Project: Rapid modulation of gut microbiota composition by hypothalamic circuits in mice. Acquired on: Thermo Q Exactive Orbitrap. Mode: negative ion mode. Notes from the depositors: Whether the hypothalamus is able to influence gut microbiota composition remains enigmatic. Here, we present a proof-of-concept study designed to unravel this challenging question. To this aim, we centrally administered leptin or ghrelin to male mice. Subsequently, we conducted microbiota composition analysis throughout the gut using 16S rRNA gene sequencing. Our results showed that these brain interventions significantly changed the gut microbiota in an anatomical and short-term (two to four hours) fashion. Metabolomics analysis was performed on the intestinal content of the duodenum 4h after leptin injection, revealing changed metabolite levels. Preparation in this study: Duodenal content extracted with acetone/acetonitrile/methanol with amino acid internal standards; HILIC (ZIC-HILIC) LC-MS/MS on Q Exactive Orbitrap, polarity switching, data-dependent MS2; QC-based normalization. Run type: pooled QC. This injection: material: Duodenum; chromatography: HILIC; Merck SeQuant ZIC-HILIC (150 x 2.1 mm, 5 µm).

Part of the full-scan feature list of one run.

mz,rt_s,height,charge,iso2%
192.856,1669,5.1e4,-,-
247.989,1669,3.0e4,-,-
224.909,1672,1.8e5,-,-
148.971,1672,1.5e5,-,-
187.855,1672,8.5e4,-,-
305.876,1672,8.2e4,-,-
189.871,1672,5.4e4,-,-
194.906,1672,4.1e4,-,-
116.037,1672,3.6e4,-,-
147.971,1672,3.4e4,-,-
182.982,1675,3.2e5,-,-
213.884,1675,1.7e5,-,-
320.842,1675,6.2e4,-,-
209.067,1675,4.7e4,-,-
294.897,1675,3.9e4,-,-
210.932,1678,1.8e5,-,-
136.053,1678,4.2e4,-,-
251.838,1678,2.4e4,-,-
315.833,1681,1.8e5,1,-
187.853,1681,1.1e5,-,-
162.833,1681,5.8e4,-,-
160.880,1681,3.6e4,-,-
143.036,1681,3.2e4,-,-
112.017,1681,3.2e4,-,-
233.930,1681,2.9e4,-,-
143.866,1685,3.7e5,-,-
374.880,1685,8.4e4,-,-
178.921,1685,5.3e4,-,-
160.898,1685,3.8e4,-,-
102.950,1685,3.7e4,-,-
141.869,1688,5.6e5,-,-
218.877,1688,3.1e5,-,-
91.028,1688,2.5e5,-,-
182.898,1688,1.3e5,-,-
248.887,1688,1.0e5,-,-
267.848,1688,8.1e4,-,-
291.899,1688,7.7e4,-,-
209.935,1688,6.6e4,-,-
229.937,1688,5.6e4,-,-
165.020,1688,4.8e4,-,-
188.859,1688,4.1e4,-,-
272.882,1688,4.0e4,-,-
282.941,1688,3.7e4,-,-
191.883,1688,3.6e4,-,-
195.877,1688,3.4e4,-,-
210.868,1688,3.3e4,-,-
316.921,1691,2.2e5,-,-
186.865,1691,1.6e5,-,-
199.887,1691,9.6e4,-,-
181.948,1691,8.8e4,-,-
237.861,1691,7.4e4,-,-
349.858,1691,5.0e4,-,-
222.896,1691,4.1e4,-,-
249.892,1691,3.9e4,-,-
335.891,1691,3.7e4,-,-
116.037,1694,3.7e4,-,-
63.993,1697,9.1e4,-,-
157.884,1697,8.9e4,-,-
264.880,1697,8.5e4,-,-
146.973,1697,6.8e4,-,-
146.961,1697,6.7e4,-,-
139.874,1697,5.9e4,-,-
181.901,1697,5.0e4,-,-
197.890,1701,2.8e5,-,-
136.896,1701,6.3e4,-,-
240.856,1701,3.8e4,-,-
220.927,1701,3.8e4,-,-
130.089,1701,3.5e4,-,-
136.036,1701,2.7e4,-,-
317.830,1704,1.2e5,-,-
215.876,1704,5.0e4,-,-
130.052,1704,4.4e4,-,-
316.910,1704,4.2e4,-,-
306.846,1704,4.0e4,-,-
262.883,1707,9.9e4,-,-
265.851,1707,7.6e4,-,-
162.032,1707,3.5e4,-,-
179.036,1707,3.5e4,-,-
365.832,1707,3.4e4,-,-
194.083,1707,2.8e4,-,-
172.942,1710,6.1e4,-,-
132.031,1710,4.8e4,-,-
85.005,1710,3.5e4,-,-
232.046,1710,3.4e4,-,-
165.907,1710,3.2e4,-,-
161.915,1710,3.1e4,-,-
152.997,1713,3.7e4,-,-
245.903,1713,3.4e4,-,-
307.873,1713,2.9e4,-,-
91.017,1717,8.2e4,-,-
125.874,1717,6.1e4,-,-
172.028,1717,5.1e4,-,-
138.908,1717,4.5e4,-,-
169.835,1717,2.3e4,-,-
253.835,1717,2.2e4,-,-
180.901,1720,3.7e5,-,-
66.010,1720,2.9e5,-,-
170.872,1720,2.8e5,-,-
122.896,1720,2.4e5,-,-
84.991,1720,1.7e5,-,-
